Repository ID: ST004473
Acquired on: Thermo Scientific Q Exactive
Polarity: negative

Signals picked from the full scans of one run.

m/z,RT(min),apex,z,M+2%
107.042,11.68,1.5e5,-,-
430.177,11.68,1.4e5,-,-
397.156,11.68,8.8e4,-,-
269.059,11.68,8.7e4,-,-
380.147,11.68,8.3e4,-,-
71.032,11.68,6.5e4,-,-
128.005,11.68,5.5e4,-,-
130.051,11.68,4.8e4,-,-
156.027,11.71,4.4e5,-,-
186.080,11.71,4.4e5,-,-
369.153,11.71,3.7e5,-,-
135.048,11.71,3.6e5,-,-
104.062,11.71,2.2e5,-,-
151.059,11.71,1.4e5,-,-
325.184,11.71,1.2e5,-,-
165.059,11.71,1.0e5,-,-
182.066,11.71,1.0e5,-,-
228.082,11.71,9.5e4,-,-
619.244,11.71,9.1e4,-,-
210.076,11.71,8.6e4,-,-
116.034,11.71,8.4e4,-,-
339.200,11.71,6.4e4,-,-
557.243,11.71,5.9e4,-,-
393.142,11.73,4.3e5,-,-
120.057,11.73,3.4e5,-,-
88.040,11.73,2.2e5,-,-
71.013,11.73,1.9e5,-,-
278.118,11.73,1.4e5,-,-
563.231,11.73,1.3e5,-,-
93.039,11.73,8.8e4,-,-
185.102,11.73,7.2e4,-,-
185.118,11.73,6.5e4,-,-
247.077,11.73,6.2e4,-,-
455.142,11.73,5.9e4,-,-
89.991,11.73,5.4e4,-,-
152.047,11.73,5.2e4,-,-
243.972,11.73,5.2e4,-,-
244.217,11.73,5.0e4,-,-
564.225,11.75,4.5e5,-,-
373.126,11.75,4.1e5,-,-
379.384,11.75,2.5e5,-,-
123.092,11.75,2.5e5,-,-
167.135,11.75,2.2e5,-,-
317.118,11.75,2.1e5,-,-
105.073,11.75,2.1e5,-,-
223.057,11.75,2.0e5,-,-
201.071,11.75,2.0e5,-,-
371.391,11.75,1.9e5,-,-
185.106,11.75,1.6e5,-,-
149.114,11.75,1.5e5,-,-
161.045,11.75,1.5e5,-,-
184.154,11.75,1.5e5,-,-
221.159,11.75,1.3e5,-,-
311.169,11.75,1.2e5,-,-
372.129,11.75,1.1e5,-,-
73.996,11.75,8.2e4,-,-
147.048,11.75,8.0e4,-,-
138.056,11.75,7.9e4,-,-
392.139,11.75,7.8e4,-,-
331.114,11.75,7.8e4,-,-
232.013,11.75,7.7e4,-,-
326.097,11.75,7.4e4,-,-
99.009,11.75,7.3e4,-,-
331.097,11.75,6.9e4,-,-
559.209,11.75,6.8e4,-,-
75.063,11.75,6.2e4,-,-
378.386,11.75,5.6e4,-,-
353.149,11.75,5.4e4,-,-
300.100,11.75,5.0e4,-,-
157.070,11.75,4.9e4,-,-
378.378,11.75,4.7e4,-,-
134.047,11.78,2.5e5,-,-
220.947,11.78,1.6e5,-,-
212.068,11.78,6.9e4,-,-
134.036,11.78,6.6e4,-,-
377.914,11.78,6.5e4,-,-
350.155,11.78,5.5e4,-,-
269.086,11.78,4.4e4,-,-
195.051,11.80,1.0e5,-,-
255.090,11.80,5.4e4,-,-
130.040,11.82,1.2e5,-,-
377.909,11.82,4.1e4,-,-
165.041,11.82,4.0e4,-,-
227.087,11.85,3.7e5,-,-
289.050,11.85,2.9e5,-,-
262.123,11.85,1.4e5,-,-
114.056,11.85,1.0e5,-,-
379.064,11.85,5.4e4,-,-
461.149,11.85,4.9e4,-,-
151.061,11.87,6.9e4,-,-
288.054,11.87,6.6e4,-,-
322.144,11.87,6.5e4,-,-
377.130,11.87,6.2e4,-,-
136.040,11.87,4.6e4,-,-
244.113,11.89,3.5e5,-,-
184.997,11.89,1.9e5,-,-
116.112,11.89,1.0e5,-,-
130.135,11.89,1.0e5,-,-
248.197,11.89,5.3e4,-,-
269.249,11.89,4.0e4,-,-
87.020,11.89,3.8e4,-,-
141.070,11.92,9.5e4,-,-
367.028,11.92,5.8e4,-,-
243.082,11.92,4.0e4,-,-
94.005,11.96,6.6e4,-,-
116.035,11.96,4.9e4,-,-
283.998,11.96,4.0e4,-,-
102.056,12.01,9.7e4,-,-
74.016,12.04,5.0e4,-,-
96.977,12.08,1.3e5,-,-
116.035,12.08,4.9e4,-,-
160.025,12.11,5.7e4,-,-
135.895,12.13,1.8e5,-,-
116.972,12.13,1.1e5,-,-
132.900,12.13,7.1e4,-,-
137.892,12.13,5.4e4,-,-
98.967,12.13,5.3e4,-,-
119.947,12.13,4.9e4,-,-
208.935,12.13,4.7e4,-,-
261.067,12.13,4.0e4,-,-
107.036,12.16,4.9e4,-,-
94.951,12.18,5.6e4,-,-
102.970,12.18,4.9e4,-,-
162.068,12.21,7.4e4,-,-
285.121,12.21,6.9e4,-,-
116.034,12.30,4.3e4,-,-
95.010,12.33,5.8e4,-,-
202.049,12.33,4.0e4,-,-
115.051,12.43,3.0e5,-,-
97.041,12.43,5.2e4,-,-
101.981,12.43,4.6e4,-,-
143.991,12.53,8.4e4,-,-
176.984,12.53,7.0e4,-,-
116.035,12.55,5.1e4,-,-
123.989,12.60,6.0e4,-,-
112.937,12.63,1.1e5,-,-
204.913,12.63,5.0e4,-,-
182.989,12.63,4.0e4,-,-
140.964,12.65,7.9e4,-,-
144.975,12.65,6.2e4,-,-
130.040,12.65,5.9e4,-,-
94.951,12.65,5.2e4,-,-
198.954,12.65,4.7e4,-,-
334.896,12.65,4.5e4,-,-
188.939,12.67,1.6e5,-,-
193.035,12.67,6.4e4,-,-
286.974,12.67,5.6e4,-,-
294.904,12.67,5.6e4,-,-
228.932,12.70,1.8e5,-,-
162.960,12.75,2.6e5,-,-
100.986,12.75,1.0e5,-,-
172.958,12.77,4.0e5,-,-
181.009,12.77,3.5e5,-,-
154.947,12.77,2.7e5,-,-
204.971,12.77,2.4e5,-,-
246.981,12.77,1.5e5,-,-
223.020,12.77,1.1e5,-,-
270.943,12.77,9.8e4,-,-
256.996,12.77,4.5e4,-,-
90.971,12.80,1.9e5,-,-
173.957,12.80,4.7e4,-,-
245.997,12.87,1.1e5,-,-
246.042,12.87,9.1e4,-,-
232.979,12.87,5.4e4,-,-
186.020,12.87,4.3e4,-,-
262.028,12.87,4.2e4,-,-
118.010,12.92,3.8e5,-,-
88.040,12.92,2.4e5,-,-
272.108,12.92,2.3e5,-,-
303.055,12.92,8.6e4,-,-
91.050,12.92,7.3e4,-,-
176.009,12.92,6.0e4,-,-
260.063,12.92,4.8e4,-,-
327.061,12.92,3.9e4,-,-
158.043,12.94,3.3e5,-,-
222.036,12.94,2.5e5,-,-
202.033,12.94,1.7e5,-,-
305.079,12.94,1.4e5,-,-
180.051,12.94,1.0e5,-,-
141.070,12.94,9.1e4,-,-
296.008,12.94,7.7e4,-,-
282.057,12.94,7.7e4,-,-
249.016,12.94,5.0e4,-,-
159.023,12.94,4.3e4,-,-
91.921,12.94,4.2e4,-,-
363.076,12.94,4.0e4,-,-
128.035,12.97,4.3e5,1,-
102.056,12.97,3.6e5,-,-
168.028,12.97,2.4e5,-,-
281.073,12.97,2.0e5,1,-
119.048,12.97,1.6e5,-,-
196.994,12.97,1.2e5,-,-
287.086,12.97,1.2e5,-,-
309.068,12.97,1.1e5,-,-
116.112,12.97,6.3e4,-,-
350.122,12.97,5.8e4,-,-
235.987,12.97,5.8e4,-,-
250.031,12.97,5.6e4,-,-
205.072,12.97,5.2e4,-,-
175.061,12.97,4.8e4,-,-
122.022,12.97,4.4e4,-,-
100.040,12.97,4.4e4,-,-
214.039,12.97,4.3e4,-,-
412.087,12.97,4.1e4,-,-
123.902,12.99,2.8e5,-,-
294.013,12.99,2.1e5,-,-
233.992,12.99,1.6e5,-,-
125.899,12.99,8.9e4,-,-
303.131,12.99,8.6e4,-,-
278.000,12.99,7.0e4,-,-
400.131,12.99,6.7e4,-,-
145.051,12.99,6.5e4,-,-
295.024,12.99,5.9e4,-,-
171.066,12.99,4.6e4,-,-
293.029,13.01,1.3e5,-,-
242.098,13.01,1.3e5,-,-
353.050,13.01,1.1e5,-,-
174.008,13.01,8.7e4,-,-
89.926,13.01,8.3e4,-,-
334.063,13.01,6.7e4,-,-
140.033,13.01,6.3e4,-,-
341.094,13.01,5.7e4,-,-
173.057,13.01,5.6e4,-,-
275.056,13.01,5.4e4,-,-
355.046,13.01,4.4e4,-,-
292.016,13.04,3.4e5,-,-
462.114,13.04,2.2e5,-,-
234.976,13.04,2.0e5,-,-
235.954,13.04,1.6e5,-,-
197.568,13.04,1.5e5,-,-
125.900,13.04,1.3e5,-,-
99.009,13.04,5.8e4,-,-
422.113,13.04,5.2e4,-,-
118.092,13.06,4.5e5,-,-
147.030,13.06,9.2e4,-,-
237.953,13.06,6.7e4,-,-
276.040,13.06,6.4e4,-,-
99.047,13.06,5.4e4,-,-
173.082,13.06,5.1e4,-,-
312.120,13.06,4.9e4,-,-
127.897,13.06,4.3e4,-,-
272.883,13.08,4.5e5,-,-
238.000,13.08,4.1e5,-,-
192.911,13.08,2.9e5,-,-
118.009,13.08,2.6e5,1,-
165.019,13.08,1.6e5,-,-
218.942,13.08,9.5e4,-,-
216.019,13.08,9.0e4,-,-
236.971,13.08,8.3e4,-,-
203.056,13.08,5.5e4,-,-
185.082,13.08,5.1e4,-,-
112.040,13.08,5.0e4,-,-
157.050,13.08,4.0e4,-,-
122.033,13.11,2.0e5,-,-
218.905,13.11,1.8e5,-,-
158.939,13.11,1.0e5,-,-
492.879,13.11,1.0e5,-,-
409.001,13.11,8.5e4,-,-
95.952,13.11,7.8e4,-,-
232.883,13.11,6.9e4,-,-
254.949,13.11,6.4e4,-,-
116.934,13.11,5.8e4,-,-
271.938,13.11,5.5e4,-,-
152.917,13.11,4.6e4,-,-
226.830,13.11,4.4e4,-,-
176.941,13.11,4.1e4,-,-
195.927,13.13,4.1e5,-,-
79.957,13.13,3.6e5,-,-
260.839,13.13,3.3e5,-,-
106.041,13.13,3.3e5,-,-
103.040,13.13,2.8e5,-,-
314.877,13.13,2.2e5,-,-
261.835,13.13,2.2e5,-,-
176.917,13.13,2.0e5,-,-
98.987,13.13,1.4e5,-,-
178.950,13.13,1.1e5,-,-
528.950,13.13,9.1e4,-,-
470.897,13.13,9.1e4,-,-
612.829,13.13,7.2e4,-,-
648.899,13.13,7.0e4,-,-
100.960,13.13,5.2e4,-,-
120.938,13.13,5.1e4,-,-
434.826,13.13,5.1e4,-,-
135.895,13.15,2.1e5,-,-
197.885,13.15,1.6e5,-,-
175.937,13.15,1.1e5,-,-
330.842,13.15,1.0e5,-,-
132.900,13.15,9.7e4,-,-
156.927,13.15,9.7e4,-,-
98.924,13.15,8.6e4,-,-
143.915,13.15,7.4e4,-,-
248.973,13.15,6.5e4,-,-
338.854,13.15,5.9e4,-,-
352.833,13.15,4.3e4,-,-
336.859,13.18,4.4e5,-,-
456.808,13.18,1.4e5,-,-
320.828,13.18,1.0e5,-,-
294.831,13.18,9.1e4,-,-
194.891,13.18,9.1e4,-,-
318.827,13.18,8.5e4,-,-
99.009,13.18,7.8e4,-,-
317.828,13.18,7.7e4,-,-
314.829,13.18,7.7e4,-,-
198.881,13.18,6.8e4,-,-
576.757,13.18,4.9e4,-,-
316.827,13.18,4.6e4,-,-
322.829,13.18,4.4e4,-,-
216.854,13.20,2.1e5,-,-
343.898,13.20,1.9e5,-,-
238.891,13.20,1.5e5,-,-
341.897,13.20,1.4e5,-,-
357.950,13.20,1.4e5,-,-
337.900,13.20,1.3e5,-,-
358.841,13.20,1.2e5,-,-
253.914,13.20,1.1e5,-,-
218.942,13.20,1.1e5,-,-
140.963,13.20,1.1e5,-,-
116.888,13.20,8.6e4,-,-
254.911,13.20,8.2e4,-,-
478.789,13.20,5.3e4,-,-
181.938,13.20,4.0e4,-,-
217.976,13.22,3.5e5,-,-
166.014,13.22,3.3e5,-,-
285.002,13.22,3.0e5,-,-
133.014,13.22,2.2e5,-,-
196.903,13.22,2.2e5,-,-
155.976,13.22,2.1e5,-,-
173.986,13.22,2.1e5,-,-
100.934,13.22,1.9e5,-,-
200.945,13.22,1.8e5,-,-
161.914,13.22,1.7e5,-,-
88.988,13.22,1.7e5,-,-
116.921,13.22,1.7e5,-,-
273.883,13.22,1.6e5,-,-
132.923,13.22,1.4e5,-,-
196.904,13.22,1.4e5,-,-
260.873,13.22,1.3e5,-,-
237.953,13.22,1.1e5,-,-
122.025,13.22,1.0e5,-,-
113.926,13.22,9.1e4,-,-
100.926,13.22,8.1e4,-,-
137.892,13.22,7.9e4,-,-
176.895,13.22,6.4e4,-,-
189.040,13.22,6.3e4,-,-
316.890,13.22,5.9e4,-,-
175.025,13.22,5.7e4,-,-
129.019,13.22,5.6e4,-,-
94.030,13.22,5.6e4,-,-
274.880,13.22,5.2e4,-,-
173.009,13.22,4.9e4,-,-
137.987,13.22,4.2e4,-,-
118.092,13.25,2.1e5,-,-
259.982,13.25,1.1e5,-,-
265.011,13.25,8.7e4,-,-
130.135,13.25,8.2e4,-,-
227.065,13.25,7.0e4,-,-
258.038,13.25,4.2e4,-,-
379.041,13.25,4.0e4,-,-
259.091,13.27,2.2e5,-,-
304.135,13.27,2.1e5,-,-
127.051,13.27,1.7e5,-,-
156.028,13.27,9.3e4,-,-
195.089,13.27,8.3e4,-,-
222.036,13.27,6.9e4,-,-
286.102,13.27,5.1e4,-,-
221.053,13.30,8.5e4,-,-
167.044,13.30,7.2e4,-,-
249.987,13.30,6.9e4,-,-
159.023,13.30,4.4e4,-,-
292.016,13.32,1.3e5,-,-
203.028,13.32,1.1e5,-,-
334.177,13.32,7.8e4,-,-
130.034,13.32,5.3e4,-,-
127.015,13.34,1.1e5,-,-
114.020,13.34,6.3e4,-,-
116.035,13.37,7.4e4,-,-
74.045,13.37,6.9e4,-,-
116.032,13.37,5.6e4,-,-
116.112,13.37,4.9e4,-,-
272.086,13.37,4.6e4,-,-
245.075,13.39,3.8e5,1,-
223.985,13.39,1.2e5,-,-
141.071,13.39,1.0e5,-,-
279.997,13.39,6.5e4,-,-
186.026,13.39,4.7e4,-,-
131.046,13.39,4.7e4,-,-
267.057,13.39,4.7e4,-,-
115.004,13.39,4.4e4,-,-
102.020,13.39,3.9e4,-,-
235.974,13.39,3.9e4,-,-
202.029,13.42,8.0e4,-,-
203.960,13.42,5.7e4,-,-
320.048,13.42,5.6e4,-,-
245.967,13.42,5.6e4,-,-
105.032,13.42,5.5e4,-,-
186.038,13.44,4.0e5,1,-
290.119,13.44,3.9e5,-,-
189.013,13.44,3.7e5,-,-
278.001,13.44,3.4e5,-,-
144.028,13.44,1.7e5,-,-
